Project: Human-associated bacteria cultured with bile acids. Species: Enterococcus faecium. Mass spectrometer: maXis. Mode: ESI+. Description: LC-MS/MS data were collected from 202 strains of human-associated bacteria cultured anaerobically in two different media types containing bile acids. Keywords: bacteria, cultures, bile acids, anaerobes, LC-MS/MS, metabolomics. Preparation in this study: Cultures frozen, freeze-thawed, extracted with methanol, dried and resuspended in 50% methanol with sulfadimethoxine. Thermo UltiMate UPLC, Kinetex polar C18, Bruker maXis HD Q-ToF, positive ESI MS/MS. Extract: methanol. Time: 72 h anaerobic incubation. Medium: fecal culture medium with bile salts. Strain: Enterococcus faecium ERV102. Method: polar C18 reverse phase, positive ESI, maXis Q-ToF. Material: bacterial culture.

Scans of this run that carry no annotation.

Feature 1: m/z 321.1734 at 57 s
112.0868 (52), 115.0874 (55), 117.0672 (151)
127.0872 (81), 136.0765 (61), 140.0821 (79)
145.0567 (47), 155.0802 (141), 175.1190 (177)
215.1133 (49), 216.0998 (72), 233.1321 (151)
249.1461 (148), 255.1426 (181), 257.0449 (59)
261.1239 (1000), 262.1272 (225), 272.1732 (132)
301.1885 (52), 303.1469 (168), 312.1675 (107)
321.1736 (65)

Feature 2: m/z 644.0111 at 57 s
148.0453 (87), 154.0513 (89), 158.0917 (124)
210.1132 (130), 214.1061 (97), 225.0858 (95)
232.1205 (110), 242.1180 (103), 276.1041 (91)
324.0797 (103), 332.0609 (112), 332.6551 (86)
340.1642 (101), 346.0685 (86), 396.2223 (83)
400.2347 (125), 472.2820 (89), 567.1916 (83)
624.3247 (179), 641.3337 (1000), 642.3416 (385)
644.0098 (172)

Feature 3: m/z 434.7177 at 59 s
97.0321 (274), 129.1004 (251), 143.0797 (283)
147.0781 (277), 169.0988 (341), 171.0764 (633)
187.1094 (210), 188.1065 (315), 197.1014 (239)
214.0102 (224), 214.1310 (645), 244.1314 (522)
246.1175 (216), 271.1497 (239), 299.1611 (239)
320.1091 (353), 329.1652 (213), 383.2058 (242)
396.1891 (236), 414.1957 (292), 417.1946 (239)
427.2439 (1000)

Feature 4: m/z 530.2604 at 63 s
86.0948 (29), 97.0277 (83), 115.0395 (86)
121.0679 (43), 131.0582 (40), 133.0482 (38)
144.1022 (31), 169.0964 (29), 187.1081 (42)
200.1288 (401), 201.1312 (59), 218.1394 (110)
227.1163 (34), 228.1226 (82), 244.1294 (65)
246.1331 (1000), 247.1386 (129), 252.1226 (69)
378.1786 (43), 464.2101 (49), 510.2151 (47)
516.2092 (42)

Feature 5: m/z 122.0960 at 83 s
77.0379 (275), 79.0531 (352), 80.0564 (32)
95.0491 (131), 103.0534 (419), 104.0590 (65)
105.0437 (74), 105.0695 (1000), 106.0741 (120)

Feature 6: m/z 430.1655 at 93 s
115.0402 (63), 120.0803 (199), 130.0697 (40)
131.0577 (100), 132.0776 (72), 136.0370 (40)
144.0886 (38), 159.1100 (37), 166.0886 (44)
171.0793 (50), 173.1307 (38), 186.0762 (42)
232.1302 (42), 234.1129 (390), 235.1211 (54)
252.1289 (37), 262.1078 (215), 263.1134 (39)
280.1191 (1000), 281.1227 (139), 317.1838 (37)
318.1241 (79)

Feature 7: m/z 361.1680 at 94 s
84.0798 (42), 86.0591 (391), 86.0947 (319)
87.0624 (30), 104.0317 (23), 133.0656 (23)
143.1173 (292), 144.1190 (45), 152.0523 (31)
155.0524 (23), 157.0650 (37), 166.0860 (23)
171.0742 (34), 171.1138 (45), 186.0686 (27)
189.0875 (1000), 190.0881 (84), 261.0756 (27)
296.1104 (32), 310.3879 (23), 311.1405 (23)
326.8917 (30)

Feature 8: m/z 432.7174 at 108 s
86.0964 (478), 127.0898 (252), 136.0355 (130)
136.9294 (163), 143.1191 (140), 145.0982 (163)
171.0772 (287), 172.1246 (114), 193.0909 (142)
199.1028 (114), 217.1153 (156), 231.1109 (119)
234.1119 (357), 239.1054 (114), 246.1016 (119)
262.1086 (114), 270.0717 (128), 280.1169 (1000)
281.1159 (147), 292.1691 (114), 347.1719 (156)
412.1621 (170)

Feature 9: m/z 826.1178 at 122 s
146.0589 (25), 188.0707 (213), 189.0725 (36)
205.0974 (141), 540.0015 (21), 622.0302 (1000)
623.0294 (133), 624.0333 (25)

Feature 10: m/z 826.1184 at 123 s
146.0586 (30), 188.0712 (448), 189.0748 (39)
205.0968 (144), 622.0282 (1000), 623.0338 (161)
624.0325 (32)

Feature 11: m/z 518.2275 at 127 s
86.0961 (318), 110.0787 (124), 134.0972 (133)
145.0634 (146), 169.0981 (118), 195.0795 (112)
198.0932 (122), 198.9743 (133), 204.0574 (112)
218.1040 (124), 236.1299 (1000), 237.1269 (122)
244.1666 (109), 254.1408 (242), 279.1385 (114)
291.0659 (118), 341.0490 (178), 383.6650 (137)
424.7134 (114), 455.9907 (118), 469.9463 (118)
500.2120 (208)

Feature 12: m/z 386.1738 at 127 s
84.0430 (70), 96.9750 (58), 105.0677 (298)
110.0690 (106), 134.0957 (173), 143.0732 (75)
143.1157 (59), 147.0987 (68), 176.1112 (119)
184.1123 (58), 192.0332 (66), 218.1163 (78)
236.0450 (58), 236.1285 (1000), 237.1288 (180)
238.1355 (69), 240.1366 (69), 253.1183 (60)
300.1302 (81), 325.0174 (66), 368.1761 (142)
369.1723 (64)

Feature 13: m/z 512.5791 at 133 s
84.0434 (596), 86.0602 (685), 86.0965 (670)
101.0711 (527), 110.0720 (512), 127.0872 (557)
129.1015 (1000), 155.0812 (611), 187.1100 (793)
189.0885 (621), 197.0993 (434), 231.0947 (384)
268.1408 (394), 285.1663 (453), 300.1604 (399)
357.1787 (517), 362.1841 (793), 378.1255 (443)
391.1816 (434), 415.2039 (389), 423.1654 (517)
510.7607 (394)

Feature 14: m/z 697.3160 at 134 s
84.0811 (162), 127.0859 (642), 129.1011 (138)
143.0787 (223), 155.0831 (352), 171.0780 (309)
187.1086 (151), 189.0861 (203), 199.1100 (148)
227.1029 (182), 244.1297 (135), 268.1364 (145)
280.1205 (143), 286.1037 (140), 343.1578 (110)
373.1688 (245), 374.1674 (115), 511.2527 (106)
530.2618 (113), 543.2377 (474), 551.2519 (111)
697.3115 (1000)

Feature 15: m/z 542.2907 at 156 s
84.0428 (313), 86.0949 (473), 102.0531 (183)
129.0673 (217), 129.1027 (191), 155.0810 (768)
197.1347 (125), 213.0889 (142), 213.1587 (202)
227.1753 (181), 230.1601 (130), 256.1319 (148)
263.1384 (140), 284.1242 (1000), 285.1275 (181)
359.1805 (163), 369.2158 (207), 397.2029 (391)
398.2055 (215), 528.2809 (195), 539.1920 (262)
540.1918 (149)

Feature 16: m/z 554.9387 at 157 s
84.0432 (244), 86.0596 (365), 86.0940 (597)
129.1006 (230), 136.0787 (222), 155.0817 (1000)
156.0822 (252), 159.0905 (222), 183.1482 (367)
197.1268 (227), 228.1342 (304), 229.1563 (482)
249.1235 (230), 269.1445 (252), 286.1483 (315)
286.1788 (315), 325.1864 (266), 413.1768 (247)
475.7232 (315), 552.2650 (247), 553.3415 (485)
554.9306 (479)

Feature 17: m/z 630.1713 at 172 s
85.0283 (159), 86.0977 (124), 263.0555 (62)
301.0641 (57), 303.0874 (1000), 304.0941 (221)
325.0653 (124), 325.2843 (50), 331.0718 (104)
331.1012 (344), 337.0500 (84), 340.0688 (46)
377.0515 (62), 389.9229 (47), 401.0761 (81)
419.0510 (51), 476.1171 (301), 477.1203 (62)
483.1132 (207), 521.0995 (80), 522.1030 (61)
628.3458 (69)

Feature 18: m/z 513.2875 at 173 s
84.0421 (129), 86.0973 (331), 120.0799 (152)
148.0609 (99), 167.1219 (125), 171.1505 (508)
209.0933 (108), 214.1421 (117), 217.1370 (124)
227.1038 (93), 233.1668 (113), 245.1149 (1000)
246.1133 (161), 246.1336 (129), 284.1987 (98)
342.1831 (237), 375.2396 (118), 427.2659 (142)
453.2305 (80), 455.2646 (279), 472.2916 (410)
473.2874 (134)

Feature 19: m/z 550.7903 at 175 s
101.1147 (137), 102.0515 (237), 111.0744 (145)
116.0712 (185), 117.0544 (132), 133.0606 (150)
163.0580 (153), 183.1165 (153), 183.1542 (206)
212.1043 (158), 217.1315 (277), 224.0793 (132)
225.1544 (164), 230.1150 (1000), 235.1421 (243)
242.1287 (132), 252.1299 (145), 325.8289 (145)
337.2238 (359), 376.9510 (164), 400.2177 (174)
498.2830 (145)

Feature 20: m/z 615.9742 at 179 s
141.1055 (647), 157.1096 (647), 183.1505 (706)
187.1411 (647), 197.1319 (647), 246.8800 (824)
247.1401 (894), 278.8707 (977), 299.1418 (670)
301.1759 (729), 316.1585 (612), 317.1480 (670)
406.2351 (988), 406.6681 (600), 445.2604 (1000)
453.0995 (600), 473.7886 (647), 484.2653 (682)
497.2180 (882), 539.9985 (859), 543.6290 (659)
550.7977 (612)

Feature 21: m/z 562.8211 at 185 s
86.0931 (516), 120.0767 (467), 167.1227 (291)
171.1502 (1000), 196.1250 (300), 199.1089 (440)
200.1499 (348), 217.1334 (339), 227.1021 (965)
229.1168 (308), 245.1302 (723), 247.1286 (392)
286.1523 (330), 295.0628 (308), 342.1844 (502)
344.1801 (498), 391.7235 (256), 428.2662 (260)
455.2649 (718), 472.2945 (423), 549.2360 (278)
555.3346 (454)

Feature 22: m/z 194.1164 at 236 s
77.0044 (83), 77.0344 (60), 79.0551 (94)
91.0527 (69), 107.0483 (543), 121.0454 (87)
124.0030 (123), 131.9674 (108), 132.9967 (82)
135.0440 (1000), 136.0472 (144), 136.9304 (62)
158.9399 (46), 167.0515 (85)

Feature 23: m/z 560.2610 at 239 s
120.0821 (45), 224.0008 (51), 224.9972 (35)
246.0530 (44), 275.1382 (36), 321.1559 (37)
335.2164 (41), 366.8612 (49), 392.8740 (40)
446.9869 (39), 470.9974 (37), 503.2024 (56)
504.2385 (35), 507.2238 (47), 509.7544 (50)
523.2272 (44), 542.2527 (34), 553.7218 (34)
555.2571 (79), 557.2422 (38), 558.2467 (95)
560.2611 (1000)

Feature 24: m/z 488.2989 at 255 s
136.9145 (115), 169.0996 (91), 243.0541 (76)
270.8619 (80), 276.9518 (109), 282.1530 (107)
290.9916 (115), 310.8092 (88), 317.1482 (156)
355.9266 (107), 366.9133 (113), 373.4144 (93)
384.8168 (86), 395.1737 (89), 413.2765 (88)
417.1054 (80), 425.1945 (119), 441.2885 (97)
451.1272 (84), 470.2799 (101), 479.5049 (78)
488.3019 (1000)

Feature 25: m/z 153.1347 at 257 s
80.0527 (106), 84.0668 (65), 84.9347 (73)
94.0522 (102), 95.0676 (56), 96.0829 (139)
107.0737 (73), 118.9232 (85), 125.0722 (42)
130.9046 (71), 134.0082 (112), 134.9376 (64)
153.1387 (1000)

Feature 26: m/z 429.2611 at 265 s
80.9476 (98), 136.9182 (86), 137.0560 (95)
152.9364 (86), 155.0843 (105), 164.9810 (102)
179.1056 (88), 212.9603 (86), 214.0154 (119)
243.1065 (107), 246.9171 (124), 252.0614 (105)
258.9251 (129), 271.2092 (90), 288.7941 (164)
289.0908 (133), 362.1721 (148), 373.9831 (98)
387.8038 (98), 416.9560 (86), 427.1725 (121)
429.2630 (1000)

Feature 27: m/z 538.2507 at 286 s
115.9784 (74), 136.9201 (86), 154.0443 (86)
170.9305 (72), 184.0757 (80), 290.8262 (76)
329.9746 (120), 331.0298 (74), 348.8637 (76)
369.8578 (80), 370.7831 (76), 383.3021 (74)
396.1673 (66), 421.8907 (96), 458.8749 (68)
469.7176 (78), 502.1265 (80), 502.2302 (176)
503.2117 (66), 503.2371 (70), 520.2354 (343)
538.2516 (1000)

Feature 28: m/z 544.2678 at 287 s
84.0800 (63), 93.0635 (64), 129.1006 (75)
189.0356 (63), 205.0777 (77), 212.0517 (68)
305.1055 (63), 322.9549 (64), 326.2591 (87)
338.8567 (111), 356.8598 (71), 359.2339 (77)
374.8645 (68), 381.3405 (94), 410.0404 (78)
441.0097 (92), 455.5290 (85), 463.5394 (99)
480.2902 (90), 482.0238 (96), 489.9466 (68)
544.2731 (1000)

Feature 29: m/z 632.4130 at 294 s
213.1618 (24), 245.1565 (34), 319.2402 (23)
337.2558 (49), 355.2637 (1000), 356.2669 (265)
357.2676 (42), 373.2740 (223), 374.2790 (87)
410.2582 (37), 419.2665 (41), 428.2662 (30)
431.2755 (110), 432.2822 (31), 437.2740 (23)
447.2438 (160), 448.2477 (46), 465.2514 (282)
466.2562 (100), 467.2530 (25), 483.2626 (45)

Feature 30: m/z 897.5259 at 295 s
80.9451 (67), 355.2623 (80), 356.2672 (58)
373.2781 (37), 431.2793 (88), 432.2811 (43)
453.2658 (148), 454.2620 (26), 472.2742 (30)
489.2340 (1000), 490.2337 (183), 491.2300 (188)
492.2572 (46), 629.2096 (28), 687.3105 (35)
848.4144 (27), 855.5012 (32), 855.5654 (33)
856.5339 (74), 861.5564 (45), 877.4920 (30)
891.4375 (30)

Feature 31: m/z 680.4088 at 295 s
107.0868 (39), 269.1516 (43), 355.2636 (1000)
356.2704 (229), 357.2663 (90), 373.2732 (318)
374.2791 (207), 410.7543 (53), 419.2657 (88)
428.2672 (121), 428.7673 (40), 447.2474 (87)
448.2560 (59), 457.2474 (55), 465.2509 (150)
475.1409 (43), 477.2668 (41), 483.2594 (87)
545.2192 (100), 580.8384 (49), 624.3995 (62)
651.8840 (116)

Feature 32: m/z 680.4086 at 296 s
167.1073 (39), 227.1755 (38), 355.2639 (1000)
356.2672 (253), 357.2717 (54), 373.2740 (244)
374.2759 (51), 374.3237 (41), 389.2582 (37)
391.2839 (43), 401.2500 (63), 419.2687 (40)
428.7116 (41), 447.2429 (160), 456.2413 (40)
465.2489 (284), 483.2556 (62), 507.2768 (40)
545.2263 (55), 643.3963 (59), 651.3909 (64)
651.8973 (39)

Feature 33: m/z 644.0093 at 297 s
84.0792 (111), 236.1665 (126), 290.9303 (111)
355.2647 (1000), 356.2623 (158), 404.1632 (122)
409.1927 (280), 412.2192 (111), 427.1921 (196)
431.2774 (596), 432.2868 (131), 435.1776 (111)
445.2062 (133), 447.2439 (158), 447.7512 (183)
453.2638 (332), 456.2528 (169), 480.2059 (160)
511.2173 (321), 538.1500 (115), 602.0156 (187)
644.0096 (273)

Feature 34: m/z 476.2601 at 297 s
137.0956 (58), 173.1404 (73), 184.0730 (58)
227.1765 (57), 253.1946 (66), 355.2637 (1000)
356.2630 (227), 378.0261 (68), 409.1029 (73)
410.2581 (60), 421.7544 (75), 429.1838 (81)
429.2712 (78), 432.2793 (228), 433.2836 (98)
447.2483 (345), 447.3024 (63), 448.2527 (136)
465.2147 (97), 465.2542 (445), 466.2541 (170)
469.2403 (60)

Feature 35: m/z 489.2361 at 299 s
80.9469 (384), 82.9473 (165), 147.1189 (180)
212.1074 (122), 255.9707 (122), 291.2078 (120)
295.2550 (135), 300.0091 (165), 338.0757 (162)
361.1695 (137), 393.2118 (192), 429.2201 (237)
431.2711 (232), 433.2407 (369), 447.2420 (581)
447.7491 (127), 448.2510 (132), 453.2618 (489)
454.2625 (150), 465.2552 (1000), 467.2603 (132)
483.2650 (180)

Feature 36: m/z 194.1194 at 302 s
83.0502 (64), 83.9294 (67), 98.0619 (59)
107.0478 (358), 109.9285 (45), 110.0574 (72)
117.9582 (72), 133.9257 (56), 135.0436 (1000)
136.0479 (108), 168.9243 (79), 185.0820 (60)

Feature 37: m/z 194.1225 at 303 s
82.9323 (63), 95.0879 (61), 100.9689 (66)
104.9987 (43), 107.0488 (688), 108.9803 (63)
115.9747 (69), 121.0931 (96), 135.0437 (1000)
136.0486 (126), 139.0022 (61), 148.9002 (54)
150.0577 (133), 150.9050 (52), 154.9390 (61)
160.9731 (54), 170.0133 (55), 180.9058 (48)
186.9316 (60), 192.0531 (55), 194.1201 (203)

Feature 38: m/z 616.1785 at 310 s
77.9896 (177), 179.9167 (149), 207.9897 (166)
251.1287 (152), 307.9510 (384), 309.9508 (221)
323.0510 (170), 351.9711 (266), 371.9615 (173)
393.9711 (235), 402.8185 (260), 414.8960 (170)
415.9721 (273), 421.1401 (221), 455.9929 (187)
502.9305 (173), 518.0696 (170), 529.7439 (180)
532.9161 (177), 540.0110 (1000), 543.8245 (149)
557.1548 (405)

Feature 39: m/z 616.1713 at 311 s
114.1011 (171), 244.9787 (156), 281.9266 (147)
328.8193 (147), 336.8782 (142), 345.2393 (165)
373.9722 (189), 393.9756 (658), 408.0320 (145)
413.9834 (227), 444.9674 (159), 455.9962 (251)
458.5025 (162), 475.9979 (283), 477.9956 (425)
485.1562 (227), 535.3074 (168), 540.0031 (1000)
543.4054 (174), 557.1548 (319), 558.0282 (159)
558.1707 (277)

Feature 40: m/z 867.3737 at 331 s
157.0681 (48), 200.8941 (39), 243.2779 (33)
250.1919 (37), 351.9157 (46), 374.8264 (40)
430.9332 (41), 437.1874 (51), 440.9032 (38)
453.1694 (1000), 453.4880 (39), 454.1683 (284)
455.1706 (155), 456.1640 (61), 463.5669 (34)
560.3376 (34), 633.8898 (42), 667.1802 (45)
702.6934 (38), 781.0051 (48), 806.9449 (36)
859.4181 (52)

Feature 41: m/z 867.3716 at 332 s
101.0714 (70), 177.0892 (75), 200.9561 (70)
310.8834 (57), 382.7558 (80), 408.9056 (79)
418.0294 (97), 453.1689 (1000), 454.1641 (479)
455.1686 (214), 459.1673 (70), 473.1789 (57)
475.0554 (67), 477.8198 (87), 589.1249 (60)
594.7396 (62), 607.3768 (79), 610.1673 (111)
645.2039 (74), 667.9507 (107), 728.5793 (79)
805.0314 (69)

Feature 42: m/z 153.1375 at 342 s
79.0526 (125), 82.0636 (78), 84.9605 (87)
90.9433 (74), 93.0534 (66), 96.0815 (42)
97.0840 (80), 98.0831 (115), 100.9481 (99)
106.0661 (107), 110.0753 (64), 117.0614 (52)
125.1052 (125), 153.1383 (1000)

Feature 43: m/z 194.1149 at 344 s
91.0567 (54), 107.0490 (379), 108.0526 (73)
108.9605 (31), 118.9217 (102), 130.8915 (54)
132.9191 (49), 133.0586 (41), 134.9209 (48)
135.0442 (1000), 136.0484 (40), 136.9391 (41)
140.9533 (29), 150.9691 (30), 177.9176 (47)
192.1096 (63)

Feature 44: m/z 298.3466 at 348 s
82.9446 (66), 84.9591 (74), 102.1294 (71)
111.0786 (80), 130.9348 (63), 145.0189 (92)
158.9279 (83), 175.0646 (58), 186.2225 (524)
187.2289 (194), 188.2286 (54), 197.8951 (92)
208.0622 (94), 214.2508 (122), 237.1308 (58)
251.9972 (60), 253.9831 (58), 281.8707 (83)
292.0485 (57), 296.1961 (54), 296.8027 (55)
298.3484 (1000)

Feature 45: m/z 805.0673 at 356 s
357.2790 (66), 415.2821 (1000), 416.2858 (212)
417.2866 (21), 433.2923 (171), 434.2949 (39)
608.4205 (58), 608.9210 (43)

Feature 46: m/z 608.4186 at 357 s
135.1139 (28), 163.1465 (21), 175.1477 (25)
247.1685 (24), 275.1992 (25), 339.2697 (31)
340.2749 (30), 357.2802 (1000), 358.2815 (186)
359.2875 (32), 394.2593 (26), 403.2686 (45)
412.2740 (46), 412.7754 (22), 421.2812 (24)
431.2471 (139), 432.2491 (43), 449.2561 (202)
450.2624 (67), 467.2669 (102), 468.2772 (34)
608.4242 (36)

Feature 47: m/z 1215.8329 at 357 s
431.2714 (31), 437.2614 (27), 823.5376 (1000)
824.0444 (21), 824.5439 (525), 825.5438 (173)
826.5468 (27), 827.5377 (22), 829.5543 (57)

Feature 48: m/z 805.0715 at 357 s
357.2778 (72), 413.2670 (26), 415.2823 (1000)
416.2860 (241), 417.2885 (22), 433.2927 (183)
434.2971 (41), 608.4185 (53), 608.9224 (52)

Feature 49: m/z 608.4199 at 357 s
161.1341 (23), 175.1479 (36), 189.1672 (57)
207.1457 (27), 215.1472 (24), 229.1983 (60)
321.2559 (50), 339.2664 (46), 357.2783 (1000)
358.2831 (293), 359.2891 (38), 403.2699 (34)
413.2475 (34), 422.2876 (25), 431.2436 (139)
432.2446 (41), 449.2553 (269), 450.2642 (72)
467.2673 (250), 468.2702 (34), 599.9245 (43)
608.4205 (38)

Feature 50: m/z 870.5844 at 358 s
155.0125 (36), 263.2510 (34), 307.2757 (31)
337.2736 (1000), 338.2769 (165), 438.2715 (33)
460.2837 (160), 461.2765 (48), 465.1774 (38)
473.2396 (45), 474.2494 (72), 475.2414 (155)
475.7936 (38), 476.3015 (33), 478.1882 (38)
478.2939 (597), 479.1445 (38), 479.2973 (173)
480.2402 (33), 480.2984 (54), 627.3818 (45)
676.3812 (49)

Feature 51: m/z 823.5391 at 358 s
301.1826 (54), 357.2792 (110), 358.2763 (73)
411.1941 (87), 431.2500 (260), 431.2802 (155)
432.2259 (56), 432.2724 (113), 434.7132 (58)
437.1900 (222), 437.2739 (90), 449.2528 (431)
450.2582 (128), 467.2642 (334), 468.2716 (151)
569.1621 (60), 609.3815 (84), 618.9095 (53)
624.4789 (60), 627.9152 (65), 805.3044 (69)
823.5344 (1000)

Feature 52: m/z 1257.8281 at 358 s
80.9470 (28), 437.2608 (34), 473.2411 (1000)
474.2451 (201), 475.2401 (364), 476.2407 (68)
829.5549 (34), 865.5265 (67), 866.5317 (21)
866.5590 (21), 867.5306 (24)

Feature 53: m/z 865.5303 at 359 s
80.9468 (118), 82.9442 (117), 271.1485 (65)
337.2735 (205), 357.2780 (80), 431.2517 (78)
435.2407 (47), 437.2676 (225), 438.2635 (113)
473.1775 (50), 473.2408 (1000), 474.2451 (143)
475.2343 (226), 475.7802 (61), 476.2426 (59)
478.2912 (97), 492.7436 (48), 600.8612 (52)
673.0573 (52), 702.8734 (48), 709.4333 (50)
823.5414 (79)

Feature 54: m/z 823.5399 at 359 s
247.1712 (90), 338.0822 (54), 341.2257 (72)
390.1407 (63), 430.2103 (55), 431.2659 (254)
432.2483 (85), 432.2888 (51), 437.2609 (81)
438.1948 (57), 449.2600 (329), 451.2616 (53)
467.2615 (197), 468.2748 (52), 600.3833 (122)
600.9099 (54), 609.3914 (64), 618.8848 (54)
627.3807 (89), 628.3871 (116), 757.5150 (66)
823.5417 (1000)

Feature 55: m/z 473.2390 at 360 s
80.9473 (928), 82.9436 (202), 104.1046 (417)
112.9927 (260), 158.0357 (182), 162.9486 (169)
166.8622 (186), 184.0752 (482), 240.0929 (391)
280.1549 (358), 311.8441 (189), 318.1484 (189)
337.2010 (202), 395.2309 (420), 413.2357 (511)
415.2853 (427), 431.2526 (1000), 432.2597 (241)
437.2560 (482), 449.2489 (384), 451.2215 (199)
467.2677 (459)

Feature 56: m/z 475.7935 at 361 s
82.9437 (266), 104.1063 (508), 184.0715 (747)
240.1005 (297), 261.2044 (158), 280.1473 (1000)
289.1520 (156), 306.2852 (266), 319.2646 (162)
337.2046 (160), 337.2744 (599), 393.2281 (165)
413.2350 (240), 415.2789 (272), 416.2811 (217)
431.2459 (464), 432.2471 (211), 437.2580 (211)
449.2552 (732), 467.2711 (205), 468.2682 (158)
473.1905 (194)

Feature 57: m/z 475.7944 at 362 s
80.9456 (177), 82.9439 (287), 104.1067 (200)
184.0755 (655), 240.0985 (306), 280.1477 (829)
289.1568 (487), 306.2732 (197), 319.2003 (206)
337.2035 (206), 337.2741 (397), 368.0518 (190)
413.2285 (323), 415.2954 (281), 416.2775 (213)
431.2490 (1000), 432.2431 (590), 437.2606 (300)
449.2539 (751), 450.2496 (219), 467.2751 (558)
473.1970 (606)

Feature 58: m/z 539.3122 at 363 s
86.0943 (122), 104.1054 (440), 105.1121 (119)
112.9708 (48), 146.9819 (326), 153.0521 (45)
158.9667 (49), 214.9671 (51), 280.1477 (71)
284.0552 (45), 285.0335 (47), 317.3714 (51)
319.1981 (46), 325.9225 (64), 337.2691 (86)
347.1366 (45), 439.2176 (54), 449.2500 (62)
455.0283 (51), 483.2495 (1000), 484.2502 (165)
501.2530 (46)

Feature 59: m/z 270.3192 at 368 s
98.9754 (84), 102.9542 (82), 113.0014 (89)
150.9371 (48), 151.1084 (63), 152.9517 (84)
176.8989 (78), 184.2082 (84), 186.2193 (413)
187.2261 (71), 191.8761 (58), 198.0795 (113)
210.9161 (65), 211.0370 (54), 218.8712 (82)
222.1336 (193), 222.8488 (50), 226.2522 (71)
240.9320 (143), 253.0628 (113), 270.3158 (1000)

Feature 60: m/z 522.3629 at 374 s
81.0678 (51), 86.0957 (41), 104.1053 (163)
120.0810 (50), 124.9984 (58), 156.0681 (31)
181.0870 (36), 184.0733 (1000), 185.0797 (77)
252.2756 (36), 294.8062 (40), 298.2499 (31)
313.2790 (43), 314.1898 (31), 314.2773 (48)
337.2744 (53), 339.2860 (33), 409.2105 (31)
427.2216 (34), 460.2535 (117), 462.2643 (31)
491.1855 (41)
